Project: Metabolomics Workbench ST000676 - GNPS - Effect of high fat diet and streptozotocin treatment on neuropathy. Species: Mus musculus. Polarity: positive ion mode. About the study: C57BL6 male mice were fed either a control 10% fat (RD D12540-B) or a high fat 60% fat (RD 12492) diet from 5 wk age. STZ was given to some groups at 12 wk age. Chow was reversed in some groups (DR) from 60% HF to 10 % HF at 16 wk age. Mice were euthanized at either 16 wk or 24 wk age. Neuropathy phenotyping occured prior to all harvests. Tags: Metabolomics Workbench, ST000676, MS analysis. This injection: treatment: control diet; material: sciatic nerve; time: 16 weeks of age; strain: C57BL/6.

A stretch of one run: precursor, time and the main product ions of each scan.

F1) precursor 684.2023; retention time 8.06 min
73.050 8
147.065 9
207.032 21
221.083 47
266.997 24
281.052 28
341.018 131
355.071 96
400.987 17
429.089 237
489.066 10
682.012 8
684.202 999

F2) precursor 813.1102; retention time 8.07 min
184.073 73
284.294 64
614.621 48
632.632 772
633.638 57
650.642 999
651.648 114
794.677 83

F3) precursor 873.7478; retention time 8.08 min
184.073 153
687.629 42
688.630 455
815.698 999

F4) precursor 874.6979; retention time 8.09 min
184.073 84
689.643 552
816.647 999

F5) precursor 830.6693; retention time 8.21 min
264.267 65
265.270 56
620.620 42
630.616 44
631.618 90
632.622 259
633.576 36
634.635 33
648.626 48
649.629 106
650.634 346
668.650 129
812.685 999

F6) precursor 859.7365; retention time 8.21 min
184.072 141
639.647 25
660.593 32
662.620 28
662.671 24
674.602 26
674.620 47
680.649 74
716.655 26
783.694 29
801.682 708
842.695 102
859.731 999

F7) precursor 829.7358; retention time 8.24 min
264.269 106
265.272 78
619.621 98
630.618 101
631.621 370
633.637 71
648.630 125
649.631 548
667.644 77
811.684 999

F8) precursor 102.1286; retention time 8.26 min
58.067 28
60.047 807
60.084 225
84.080 30
102.127 999

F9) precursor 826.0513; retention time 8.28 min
262.251 97
263.254 58
627.629 111
642.604 37
644.619 32
644.642 41
645.635 332
663.638 33
807.688 999

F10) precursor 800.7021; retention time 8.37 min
184.073 623
284.295 52
602.593 63
620.628 564
638.645 999
659.595 344
685.618 39
782.654 302

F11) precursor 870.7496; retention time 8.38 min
59.063 41
184.073 22
264.267 43
614.623 42
632.633 170
650.641 32
794.686 408
812.695 128
867.972 18
870.745 999

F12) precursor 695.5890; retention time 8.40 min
59.064 103
659.651 23
677.665 187
677.699 24
695.587 999

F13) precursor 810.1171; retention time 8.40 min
121.098 53
184.072 343
264.271 288
390.264 79
392.297 191
419.357 626
421.365 413
421.388 99
520.440 404
630.608 121
630.632 81
648.621 184
669.612 693
750.573 661
792.647 999
792.713 181
794.669 91
794.701 181

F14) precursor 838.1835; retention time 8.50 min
654.612 652
655.616 72
658.649 46
778.604 999
779.610 189
820.699 123

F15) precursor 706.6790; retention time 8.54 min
184.073 95
263.236 68
407.315 262
409.329 751
435.345 733
519.432 32
573.480 999
591.522 37
601.512 255
689.568 151
706.671 169

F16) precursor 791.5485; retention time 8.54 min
184.072 280
185.074 44
605.536 86
605.563 81
606.550 999
791.560 599

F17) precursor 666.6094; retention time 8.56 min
339.287 83
341.304 287
365.304 259
367.319 82
631.563 999
648.639 102
649.574 66
666.604 680

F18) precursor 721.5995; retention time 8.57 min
59.063 89
184.074 55
282.276 19
283.281 27
340.285 27
341.296 22
422.268 15
580.555 36
605.530 24
606.549 372
623.522 14
703.655 15
704.520 15
721.590 999

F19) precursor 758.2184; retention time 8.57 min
147.067 10
184.075 19
207.028 15
221.085 21
281.050 132
326.970 12
339.280 9
339.297 21
341.016 60
355.073 41
367.323 26
395.329 10
415.037 44
420.322 9
429.091 66
503.106 84
617.586 37
758.219 999

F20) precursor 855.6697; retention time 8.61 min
184.073 87
683.596 29
713.639 33
714.642 415
807.583 58
844.677 661
845.689 21
855.667 999

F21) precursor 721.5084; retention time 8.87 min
59.062 23
184.074 24
282.271 14
283.276 15
284.275 7
314.280 6
340.281 8
422.346 7
423.344 11
550.491 25
550.522 6
580.512 15
601.517 11
602.502 9
602.528 11
606.553 132
704.523 7
721.507 999

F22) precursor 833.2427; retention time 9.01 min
184.073 103
355.068 46
356.074 58
689.643 112
690.649 123
691.647 999
692.648 211
833.233 386

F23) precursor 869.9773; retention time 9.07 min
146.983 65
184.072 999
663.616 69
664.629 156
683.601 67
686.611 323
795.700 67
807.575 70
807.602 75
810.612 543
835.622 57
844.654 120
844.685 379
845.698 124
866.657 772
866.874 68
867.654 131
867.678 113

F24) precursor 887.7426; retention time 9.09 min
184.074 77
339.288 263
340.293 182
425.401 272
426.401 289
589.477 48
590.477 36
616.494 39
689.628 43
689.656 85
690.646 999
702.649 51
707.669 57
708.654 358
821.589 33
870.725 44
879.702 52
880.667 346

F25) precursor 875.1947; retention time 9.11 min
124.999 37
184.073 999
185.076 260
186.077 86
689.642 56
690.646 32
871.923 49

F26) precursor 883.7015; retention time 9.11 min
184.073 78
711.625 49
835.613 113
872.710 999
873.715 46
883.696 269

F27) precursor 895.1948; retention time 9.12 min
146.981 90
689.639 259
690.644 57
711.624 751
712.630 168
835.618 999
836.621 330
895.190 520

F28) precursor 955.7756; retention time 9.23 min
184.073 46
641.630 31
642.638 38
872.712 999
895.697 214
897.710 75
897.745 41

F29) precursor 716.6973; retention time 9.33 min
59.062 228
184.071 69
339.289 441
575.497 73
575.545 49
601.523 999
609.243 75
699.483 134

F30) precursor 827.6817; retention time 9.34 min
184.072 999
532.443 203
538.487 245
571.464 400
572.480 337
629.609 177
647.612 548
647.636 247
664.632 182
740.440 384
760.568 472
767.498 293
768.525 244
782.566 535
782.587 240
809.667 641
809.697 860
810.585 301
